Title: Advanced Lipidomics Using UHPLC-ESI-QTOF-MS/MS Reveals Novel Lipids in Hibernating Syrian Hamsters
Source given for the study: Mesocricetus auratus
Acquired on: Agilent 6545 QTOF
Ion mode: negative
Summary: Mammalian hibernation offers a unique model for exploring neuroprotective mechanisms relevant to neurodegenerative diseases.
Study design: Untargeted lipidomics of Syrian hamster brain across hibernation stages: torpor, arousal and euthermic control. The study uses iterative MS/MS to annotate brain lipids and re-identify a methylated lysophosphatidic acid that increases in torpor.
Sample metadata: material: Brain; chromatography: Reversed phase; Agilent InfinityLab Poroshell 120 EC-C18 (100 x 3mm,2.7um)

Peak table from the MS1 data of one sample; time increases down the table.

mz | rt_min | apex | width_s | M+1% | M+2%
871.626 | 12.17 | 1.1e3 | 10 | - | -
669.621 | 12.17 | 1.0e3 | 6 | - | -
309.279 | 12.17 | 8.7e2 | 5 | - | -
768.667 | 12.17 | 7.4e2 | 5 | - | -
171.138 | 12.17 | 7.3e2 | 26 | - | -
902.853 | 12.18 | 3.7e3 | 4 | 57 | -
1034.709 | 12.18 | 2.9e3 | 4 | - | -
728.539 | 12.18 | 2.4e3 | 4 | - | -
726.540 | 12.18 | 2.2e3 | 4 | - | -
924.674 | 12.18 | 2.2e3 | 5 | - | -
658.573 | 12.18 | 1.7e3 | 4 | - | -
158.975 | 12.18 | 1.6e3 | 17 | - | -
738.656 | 12.18 | 1.1e3 | 6 | - | -
665.625 | 12.18 | 1.1e3 | 4 | - | -
974.688 | 12.18 | 8.0e2 | 7 | - | -
157.123 | 12.18 | 6.2e2 | 17 | - | -
948.592 | 12.18 | 6.0e2 | 10 | 74 | -
666.612 | 12.18 | 5.9e2 | 6 | - | -
930.884 | 12.20 | 3.8e3 | 4 | 63 | -
734.591 | 12.20 | 3.2e3 | 4 | - | -
650.608 | 12.20 | 2.0e3 | 3 | - | -
924.804 | 12.20 | 1.5e3 | 4 | - | -
736.644 | 12.20 | 1.2e3 | 5 | 70 | -
746.641 | 12.20 | 1.2e3 | 6 | - | -
713.646 | 12.20 | 1.1e3 | 6 | - | -
938.820 | 12.20 | 1.1e3 | 4 | 69 | -
130.943 | 12.20 | 9.3e2 | 5 | - | -
973.808 | 12.20 | 7.0e2 | 4 | - | -
854.708 | 12.22 | 3.3e3 | 5 | 61 | -
992.697 | 12.22 | 2.9e3 | 6 | - | -
960.643 | 12.22 | 1.8e3 | 4 | - | -
793.656 | 12.22 | 1.6e3 | 14 | - | -
745.631 | 12.22 | 1.1e3 | 7 | - | -
809.601 | 12.22 | 1.0e3 | 6 | 77 | -
704.618 | 12.22 | 9.2e2 | 4 | - | -
917.704 | 12.22 | 7.9e2 | 4 | - | -
903.688 | 12.24 | 3.5e3 | 5 | 59 | -
770.606 | 12.24 | 3.1e3 | 5 | 58 | 21
900.714 | 12.24 | 3.0e3 | 4 | 58 | -
800.617 | 12.24 | 2.6e3 | 4 | 52 | -
555.514 | 12.24 | 2.5e3 | 4 | - | -
796.623 | 12.24 | 1.3e3 | 5 | - | -
689.570 | 12.24 | 7.6e2 | 7 | - | -
915.732 | 12.24 | 7.1e2 | 4 | - | -
852.608 | 12.24 | 7.0e2 | 4 | - | -
988.774 | 12.25 | 1.6e3 | 5 | - | -
1026.774 | 12.25 | 1.5e3 | 3 | - | -
565.519 | 12.25 | 9.8e2 | 32 | - | -
579.535 | 12.25 | 8.9e2 | 25 | - | -
1014.785 | 12.25 | 5.9e2 | 5 | - | -
926.691 | 12.27 | 3.4e3 | 4 | - | -
902.685 | 12.27 | 2.9e3 | 6 | - | -
938.756 | 12.27 | 2.1e3 | 4 | 60 | -
1054.785 | 12.27 | 1.8e3 | 4 | 74 | -
928.699 | 12.27 | 1.7e3 | 4 | 40 | -
954.722 | 12.29 | 3.7e3 | 3 | 69 | 30
1036.724 | 12.29 | 1.6e3 | 4 | 58 | -
626.359 | 12.29 | 1.3e3 | 5 | 47 | -
990.787 | 12.29 | 1.2e3 | 5 | 63 | -
984.688 | 12.29 | 1.1e3 | 6 | 48 | -
899.682 | 12.29 | 1.1e3 | 5 | - | -
695.583 | 12.31 | 2.6e3 | 5 | - | -
884.718 | 12.31 | 1.8e3 | 3 | 52 | 32
715.589 | 12.31 | 1.7e3 | 4 | 54 | -
648.630 | 12.31 | 1.5e3 | 3 | - | -
887.694 | 12.31 | 1.0e3 | 7 | - | -
658.590 | 12.31 | 9.6e2 | 5 | - | -
304.047 | 12.31 | 6.7e2 | 13 | - | -
752.675 | 12.33 | 1.8e3 | 5 | 56 | -
642.582 | 12.33 | 7.3e2 | 6 | 54 | -
676.624 | 12.33 | 7.2e2 | 3 | - | -
820.612 | 12.33 | 6.8e2 | 3 | - | -
409.404 | 12.33 | 3.1e3 | 30 | 33 | -
696.605 | 12.33 | 2.9e3 | 3 | - | -
954.750 | 12.33 | 2.8e3 | 3 | - | -
1030.783 | 12.33 | 2.2e3 | 4 | 63 | 57
774.622 | 12.33 | 1.9e3 | 4 | - | -
702.613 | 12.33 | 1.9e3 | 4 | 27 | -
981.770 | 12.33 | 1.7e3 | 4 | 58 | -
734.664 | 12.33 | 1.2e3 | 4 | - | -
755.652 | 12.33 | 8.8e2 | 4 | 58 | -
688.605 | 12.33 | 6.1e2 | 5 | - | -
724.640 | 12.33 | 3.8e3 | 5 | 42 | -
664.624 | 12.33 | 3.4e3 | 4 | 49 | -
670.589 | 12.33 | 2.9e3 | 5 | 57 | 42
727.619 | 12.33 | 2.5e3 | 4 | 58 | -
729.633 | 12.33 | 2.3e3 | 5 | 50 | -
748.606 | 12.33 | 2.1e3 | 5 | 56 | -
700.601 | 12.33 | 2.0e3 | 5 | 55 | -
895.701 | 12.33 | 1.9e3 | 5 | 82 | -
780.634 | 12.33 | 1.6e3 | 6 | 48 | -
634.613 | 12.33 | 8.5e2 | 3 | - | -
766.623 | 12.33 | 6.4e2 | 5 | - | -
759.644 | 12.33 | 6.3e2 | 9 | - | -
842.707 | 12.35 | 3.2e3 | 3 | 57 | -
1012.772 | 12.35 | 2.1e3 | 5 | 75 | -
878.685 | 12.35 | 1.4e3 | 7 | 45 | -
732.627 | 12.35 | 8.1e2 | 6 | - | -
905.703 | 12.35 | 6.0e2 | 3 | - | -
810.638 | 12.37 | 3.2e3 | 5 | 43 | -
866.623 | 12.37 | 2.4e3 | 5 | 64 | 28
875.720 | 12.37 | 1.8e3 | 4 | 50 | -
758.607 | 12.37 | 1.5e3 | 4 | - | -
948.623 | 12.37 | 1.2e3 | 5 | 66 | -
917.702 | 12.37 | 1.1e3 | 5 | - | -
1008.796 | 12.37 | 9.9e2 | 5 | - | -
892.636 | 12.37 | 7.7e2 | 5 | - | -
639.557 | 12.39 | 1.2e3 | 6 | 53 | -
1016.801 | 12.39 | 1.2e3 | 6 | 72 | -
621.581 | 12.39 | 6.3e2 | 14 | - | -
80.917 | 12.39 | 5.8e2 | 30 | - | -
641.528 | 12.41 | 1.4e3 | 5 | 45 | 36
667.543 | 12.41 | 1.1e3 | 4 | 53 | 61
626.587 | 12.41 | 2.7e3 | 3 | 48 | -
982.999 | 12.41 | 1.3e3 | 16 | - | -
521.274 | 12.41 | 9.8e2 | 25 | - | -
886.732 | 12.41 | 7.4e2 | 3 | - | -
719.590 | 12.42 | 1.1e3 | 47 | - | -
353.202 | 12.42 | 6.3e2 | 13 | - | -
799.677 | 12.42 | 5.6e2 | 4 | - | -
829.583 | 12.43 | 2.2e3 | 67 | - | -
1014.786 | 12.43 | 8.5e2 | 9 | - | -
772.654 | 12.43 | 5.9e2 | 7 | - | -
659.537 | 12.43 | 2.1e3 | 3 | 44 | 38
988.773 | 12.43 | 1.6e3 | 3 | 82 | -
309.279 | 12.43 | 8.9e2 | 7 | - | -
1220.804 | 12.44 | 5.9e2 | 2 | - | -
898.734 | 12.44 | 9.0e2 | 4 | 58 | -
456.280 | 12.44 | 6.8e2 | 52 | - | -
102.975 | 12.44 | 5.9e2 | 4 | - | -
83.931 | 12.44 | 5.8e2 | 6 | - | -
1138.801 | 12.44 | 1.2e3 | 2 | 66 | -
292.202 | 12.44 | 7.8e2 | 67 | - | -
1015.792 | 12.44 | 6.6e2 | 4 | - | -
337.311 | 12.44 | 6.5e2 | 4 | - | -
938.757 | 12.46 | 2.2e3 | 3 | 64 | 27
699.625 | 12.46 | 9.3e2 | 4 | 55 | -
1080.820 | 12.46 | 6.0e2 | 4 | 71 | -
964.772 | 12.46 | 2.2e3 | 4 | 62 | -
692.655 | 12.46 | 1.7e3 | 4 | 66 | -
983.016 | 12.46 | 1.4e3 | 8 | - | -
551.021 | 12.46 | 1.3e3 | 9 | - | -
738.653 | 12.46 | 8.4e2 | 6 | 50 | -
294.179 | 12.46 | 6.1e2 | 21 | - | -
737.639 | 12.47 | 1.6e3 | 3 | - | -
766.691 | 12.47 | 8.2e2 | 5 | 56 | -
966.787 | 12.48 | 3.6e3 | 4 | 63 | 21
61.989 | 12.48 | 3.5e3 | 144 | - | -
990.787 | 12.48 | 1.9e3 | 4 | 58 | -
780.588 | 12.48 | 1.7e3 | 83 | - | -
652.606 | 12.48 | 8.9e2 | 11 | - | -
1018.817 | 12.48 | 7.4e2 | 4 | 69 | -
789.627 | 12.48 | 7.0e2 | 52 | - | -
101.060 | 12.48 | 6.7e2 | 20 | - | -
762.622 | 12.49 | 3.6e3 | 3 | 51 | -
740.676 | 12.49 | 2.3e3 | 5 | 49 | -
885.702 | 12.49 | 2.0e3 | 4 | 49 | -
856.724 | 12.49 | 1.5e3 | 5 | 62 | -
648.629 | 12.49 | 1.5e3 | 3 | 38 | -
743.650 | 12.49 | 8.2e2 | 5 | 58 | -
824.658 | 12.49 | 7.6e2 | 5 | - | -
889.699 | 12.49 | 7.0e2 | 21 | - | -
861.657 | 12.49 | 6.7e2 | 5 | - | -
892.699 | 12.49 | 6.4e2 | 3 | - | -
770.684 | 12.49 | 6.4e2 | 7 | - | -
888.678 | 12.49 | 6.2e2 | 3 | - | -
716.628 | 12.49 | 5.9e2 | 5 | - | -
748.643 | 12.49 | 5.9e2 | 5 | - | -
551.027 | 12.50 | 1.3e3 | 20 | - | -
798.638 | 12.50 | 9.7e2 | 5 | - | -
773.659 | 12.50 | 9.2e2 | 5 | 64 | -
794.656 | 12.50 | 8.5e2 | 10 | - | -
131.034 | 12.50 | 7.1e2 | 11 | - | -
205.159 | 12.50 | 6.1e2 | 42 | - | -
341.200 | 12.50 | 5.7e2 | 3 | - | -
859.687 | 12.51 | 2.9e3 | 4 | 55 | 23
828.648 | 12.51 | 1.1e3 | 4 | 45 | -
862.661 | 12.51 | 1.1e3 | 4 | 57 | -
781.587 | 12.51 | 1.0e3 | 6 | - | -
835.641 | 12.51 | 9.5e2 | 4 | 47 | -
217.003 | 12.51 | 1.6e3 | 104 | - | -
746.640 | 12.51 | 1.0e3 | 7 | 57 | -
1114.801 | 12.52 | 7.1e2 | 2 | 82 | -
680.620 | 12.54 | 5.8e2 | 10 | - | -
389.275 | 12.54 | 1.2e3 | 3 | - | -
240.969 | 12.54 | 7.6e2 | 11 | - | -
694.481 | 12.54 | 5.8e2 | 29 | - | -
293.177 | 12.54 | 2.6e3 | 355 | - | -
1064.786 | 12.54 | 8.4e2 | 3 | 72 | -
1008.799 | 12.56 | 1.7e3 | 4 | 67 | 38
1040.804 | 12.57 | 1.7e3 | 3 | 86 | -
930.715 | 12.57 | 9.3e2 | 5 | - | -
723.613 | 12.58 | 2.2e3 | 5 | 50 | 24
242.175 | 12.58 | 6.3e2 | 7 | - | -
749.630 | 12.59 | 7.5e2 | 3 | 69 | -
699.570 | 12.59 | 6.4e2 | 4 | 67 | -
697.599 | 12.59 | 5.9e2 | 3 | - | -
754.567 | 12.59 | 5.9e2 | 67 | - | -
127.054 | 12.59 | 5.9e2 | 3 | - | -
712.664 | 12.60 | 6.9e2 | 1 | - | -
931.718 | 12.60 | 6.4e2 | 6 | - | -
729.027 | 12.61 | 7.5e2 | 33 | - | -
756.662 | 12.61 | 6.2e2 | 7 | - | -
686.620 | 12.61 | 1.0e3 | 3 | 44 | 30
389.272 | 12.61 | 6.0e2 | 2 | - | -
713.640 | 12.61 | 1.6e3 | 3 | 47 | -
764.638 | 12.61 | 6.6e2 | 4 | - | -
751.568 | 12.62 | 1.4e3 | 85 | - | -
780.707 | 12.62 | 1.3e3 | 4 | 60 | -
807.670 | 12.62 | 1.2e3 | 10 | - | -
1006.825 | 12.62 | 6.1e2 | 6 | 73 | -
82.977 | 12.62 | 6.0e2 | 12 | - | -
730.645 | 12.63 | 1.2e3 | 6 | 53 | 36
757.667 | 12.63 | 1.7e3 | 6 | - | -
725.683 | 12.63 | 8.8e2 | 4 | - | -
457.276 | 12.63 | 8.7e2 | 30 | 39 | -
755.651 | 12.63 | 7.5e2 | 7 | - | -
760.657 | 12.63 | 6.6e2 | 4 | - | -
808.670 | 12.64 | 1.1e3 | 4 | 44 | -
95.976 | 12.64 | 8.6e2 | 4 | - | -
680.655 | 12.64 | 1.2e3 | 3 | 61 | -
725.640 | 12.64 | 6.7e2 | 4 | - | -
353.202 | 12.64 | 6.7e2 | 21 | - | -
722.666 | 12.64 | 1.9e3 | 4 | 54 | -
812.653 | 12.64 | 9.8e2 | 4 | 56 | -
982.995 | 12.65 | 1.8e3 | 16 | - | -
758.669 | 12.65 | 7.6e2 | 5 | - | -
470.303 | 12.65 | 7.2e2 | 3 | - | -
1016.803 | 12.66 | 1.5e3 | 3 | 72 | -
983.019 | 12.66 | 1.4e3 | 8 | - | -
693.479 | 12.67 | 1.1e3 | 53 | - | -
1020.834 | 12.67 | 1.5e3 | 4 | 85 | -
669.559 | 12.67 | 1.5e3 | 5 | 54 | 40
1060.829 | 12.67 | 6.2e2 | 4 | 65 | -
449.328 | 12.68 | 2.7e3 | 200 | - | -
992.804 | 12.70 | 3.0e3 | 4 | 67 | -
994.817 | 12.70 | 2.6e3 | 3 | 53 | 24
821.686 | 12.70 | 1.2e3 | 8 | - | -
1018.817 | 12.70 | 1.2e3 | 4 | 63 | -
1048.790 | 12.70 | 7.9e2 | 3 | 81 | -
695.574 | 12.70 | 7.3e2 | 3 | - | -
402.998 | 12.70 | 7.1e2 | 10 | - | -
433.318 | 12.70 | 6.3e2 | 70 | - | -
327.182 | 12.71 | 6.4e2 | 18 | - | -
752.570 | 12.72 | 9.4e2 | 20 | - | -
605.020 | 12.72 | 6.9e2 | 13 | - | -
872.636 | 12.72 | 5.7e2 | 28 | - | -
185.154 | 12.73 | 9.6e2 | 15 | - | -
879.706 | 12.73 | 6.4e2 | 4 | - | -
130.944 | 12.73 | 6.1e2 | 12 | - | -
711.614 | 12.73 | 3.0e3 | 3 | 51 | 20
763.645 | 12.74 | 2.1e3 | 3 | 49 | 25
713.586 | 12.74 | 1.4e3 | 4 | 57 | 46
455.278 | 12.74 | 1.6e3 | 76 | - | -
337.204 | 12.74 | 7.3e2 | 20 | - | -
687.568 | 12.74 | 6.5e2 | 4 | 63 | -
501.240 | 12.74 | 6.1e2 | 4 | - | -
317.020 | 12.75 | 5.7e2 | 51 | - | -
1428.996 | 12.77 | 9.3e2 | 4 | 36 | -
724.682 | 12.77 | 2.0e3 | 5 | - | -
863.689 | 12.78 | 7.9e2 | 3 | 74 | -
720.686 | 12.78 | 6.8e2 | 4 | - | -
1449.974 | 12.78 | 6.3e2 | 4 | 71 | -
774.673 | 12.78 | 9.2e2 | 5 | - | -
738.696 | 12.78 | 2.1e3 | 4 | 58 | -
725.684 | 12.78 | 1.0e3 | 4 | - | -
1427.992 | 12.78 | 8.0e2 | 4 | - | -
771.683 | 12.78 | 7.2e2 | 5 | - | -
769.710 | 12.79 | 1.3e3 | 5 | - | -
325.148 | 12.79 | 5.9e2 | 8 | - | -
1010.814 | 12.79 | 1.7e3 | 4 | 65 | 31
470.278 | 12.79 | 1.6e3 | 59 | - | -
798.717 | 12.79 | 6.1e2 | 4 | 70 | -
822.688 | 12.79 | 6.0e2 | 11 | - | -
744.660 | 12.79 | 5.6e2 | 6 | - | -
801.692 | 12.80 | 8.5e2 | 5 | - | -
694.671 | 12.80 | 2.0e3 | 4 | 53 | 13
413.038 | 12.80 | 8.1e2 | 13 | - | -
768.708 | 12.80 | 2.2e3 | 5 | - | -
482.298 | 12.80 | 1.1e3 | 47 | 49 | -
690.998 | 12.80 | 8.5e2 | 16 | - | -
890.701 | 12.81 | 1.7e3 | 4 | 67 | -
736.681 | 12.81 | 1.3e3 | 4 | 52 | -
605.020 | 12.81 | 7.5e2 | 27 | - | -
288.030 | 12.82 | 7.0e2 | 14 | - | -
471.280 | 12.82 | 6.1e2 | 8 | - | -
715.024 | 12.83 | 7.2e2 | 13 | - | -
1024.040 | 12.84 | 1.4e3 | 163 | - | -
1044.833 | 12.84 | 7.3e2 | 4 | 73 | 42
341.269 | 12.85 | 5.7e2 | 54 | - | -
717.587 | 12.86 | 3.7e3 | 144 | - | -
707.619 | 12.86 | 6.1e2 | 4 | - | -
443.257 | 12.87 | 7.5e2 | 10 | - | -
271.227 | 12.88 | 7.0e2 | 21 | - | -
1060.874 | 12.88 | 6.0e2 | 8 | - | -
523.034 | 12.88 | 1.2e3 | 48 | - | -
753.566 | 12.88 | 9.5e2 | 82 | - | -
725.631 | 12.90 | 5.7e2 | 7 | - | -
1034.859 | 12.90 | 1.2e3 | 6 | - | -
751.644 | 12.91 | 9.1e2 | 5 | 62 | -
93.034 | 12.91 | 5.9e2 | 42 | - | -
183.102 | 12.92 | 1.1e3 | 45 | - | -
1035.862 | 12.92 | 7.2e2 | 7 | 64 | -
835.702 | 12.93 | 6.4e2 | 19 | - | -
809.580 | 12.94 | 6.7e2 | 35 | - | -
1022.847 | 12.94 | 1.2e3 | 4 | 47 | -
808.739 | 12.94 | 8.8e2 | 5 | - | -
306.218 | 12.94 | 6.8e2 | 21 | - | -
305.057 | 12.94 | 6.2e2 | 10 | - | -
741.673 | 12.94 | 9.2e2 | 3 | 60 | -
1020.835 | 12.95 | 1.8e3 | 4 | 65 | -
390.000 | 12.95 | 6.4e2 | 13 | - | -
341.199 | 12.95 | 6.4e2 | 6 | - | -
738.697 | 12.96 | 3.4e3 | 6 | 47 | -
722.700 | 12.96 | 8.9e2 | 3 | 37 | -
994.820 | 12.96 | 3.5e3 | 4 | 60 | 23
785.698 | 12.97 | 1.4e3 | 5 | 55 | -
758.678 | 12.97 | 1.1e3 | 5 | - | -
708.685 | 12.97 | 6.5e2 | 4 | - | -
836.700 | 12.97 | 6.4e2 | 9 | - | -
779.590 | 12.98 | 3.2e3 | 88 | - | -
750.696 | 12.98 | 6.3e2 | 5 | - | -
835.758 | 12.99 | 6.0e2 | 4 | - | -
719.589 | 12.99 | 1.1e3 | 92 | - | -
1457.028 | 12.99 | 9.1e2 | 3 | 40 | -
1478.006 | 12.99 | 5.9e2 | 4 | 88 | -
876.811 | 12.99 | 5.9e2 | 5 | - | -
470.302 | 12.99 | 5.8e2 | 3 | - | -
1456.025 | 13.01 | 8.0e2 | 4 | - | -
319.231 | 13.01 | 1.5e3 | 4 | - | -
860.770 | 13.01 | 1.1e3 | 4 | 61 | -
747.650 | 13.01 | 7.6e2 | 5 | - | -
721.634 | 13.02 | 1.9e3 | 5 | 49 | 21
938.990 | 13.03 | 6.3e2 | 23 | - | -
97.931 | 13.04 | 5.6e2 | 3 | - | -
983.994 | 13.05 | 5.6e2 | 44 | - | -
327.183 | 13.06 | 6.1e2 | 14 | - | -
470.301 | 13.06 | 5.8e2 | 4 | - | -
353.202 | 13.07 | 7.2e2 | 19 | - | -
521.529 | 13.09 | 2.2e3 | 5 | 44 | -
765.660 | 13.09 | 1.7e3 | 5 | 46 | 21
739.646 | 13.10 | 9.6e2 | 6 | 55 | -
199.170 | 13.10 | 8.4e2 | 6 | - | -
298.156 | 13.12 | 6.1e2 | 54 | - | -
157.123 | 13.12 | 6.3e2 | 8 | - | -
752.712 | 13.12 | 2.1e3 | 5 | 62 | -
341.198 | 13.12 | 5.7e2 | 4 | - | -
96.960 | 13.13 | 6.3e2 | 7 | - | -
253.082 | 13.14 | 6.9e2 | 19 | - | -
119.946 | 13.14 | 6.2e2 | 17 | - | -
338.239 | 13.14 | 6.0e2 | 17 | - | -
796.739 | 13.14 | 2.1e3 | 6 | - | -
802.705 | 13.14 | 5.7e2 | 6 | - | -
87.045 | 13.15 | 7.9e2 | 4 | - | -
633.028 | 13.15 | 7.5e2 | 3 | - | -
799.714 | 13.15 | 7.2e2 | 6 | 51 | -
1062.017 | 13.15 | 7.0e2 | 109 | - | -
797.742 | 13.15 | 1.0e3 | 6 | - | -
764.713 | 13.15 | 8.3e2 | 5 | 64 | -
722.702 | 13.16 | 5.8e2 | 6 | - | -
1088.906 | 13.17 | 1.6e3 | 4 | 69 | 34
509.021 | 13.18 | 7.4e2 | 69 | - | -
312.171 | 13.19 | 1.9e3 | 318 | - | -
185.081 | 13.19 | 6.8e2 | 6 | - | -
446.964 | 13.20 | 5.7e2 | 5 | - | -
633.017 | 13.21 | 1.3e3 | 57 | - | -
996.009 | 13.22 | 3.7e3 | 350 | - | -
1062.890 | 13.22 | 1.6e3 | 10 | 83 | -
366.270 | 13.22 | 6.6e2 | 11 | - | -
877.798 | 13.22 | 9.0e2 | 5 | - | -
690.998 | 13.22 | 7.7e2 | 20 | - | -
313.166 | 13.23 | 7.7e2 | 13 | - | -
205.160 | 13.23 | 5.8e2 | 8 | - | -
715.019 | 13.24 | 7.6e2 | 9 | - | -
718.589 | 13.25 | 2.2e3 | 143 | - | -
861.675 | 13.26 | 1.3e3 | 4 | 81 | 50
1022.850 | 13.26 | 8.8e2 | 4 | 97 | -
1036.875 | 13.26 | 7.2e2 | 4 | - | -
878.808 | 13.26 | 5.8e2 | 10 | - | -
481.025 | 13.30 | 6.4e2 | 25 | - | -
812.761 | 13.30 | 5.9e2 | 6 | - | -
810.755 | 13.32 | 2.8e3 | 6 | - | -
536.548 | 13.32 | 8.1e2 | 5 | - | -
769.703 | 13.33 | 7.1e2 | 6 | 59 | -
862.786 | 13.33 | 3.1e3 | 3 | 55 | 24
766.728 | 13.33 | 2.9e3 | 6 | 57 | -
811.758 | 13.33 | 1.6e3 | 6 | - | -
865.761 | 13.33 | 7.0e2 | 5 | 67 | -
535.545 | 13.34 | 1.7e3 | 5 | - | -
786.709 | 13.34 | 6.8e2 | 5 | 60 | -
813.729 | 13.35 | 9.3e2 | 4 | - | -
470.302 | 13.35 | 6.9e2 | 3 | - | -
1038.891 | 13.35 | 7.6e2 | 5 | 71 | -
806.987 | 13.35 | 5.8e2 | 66 | - | -
1064.907 | 13.36 | 1.1e3 | 4 | - | -
888.802 | 13.36 | 1.9e3 | 5 | 55 | -
891.775 | 13.37 | 7.5e2 | 3 | - | -
605.026 | 13.37 | 6.7e2 | 6 | - | -
1065.908 | 13.37 | 7.1e2 | 4 | 63 | -
904.844 | 13.37 | 9.2e2 | 5 | - | -
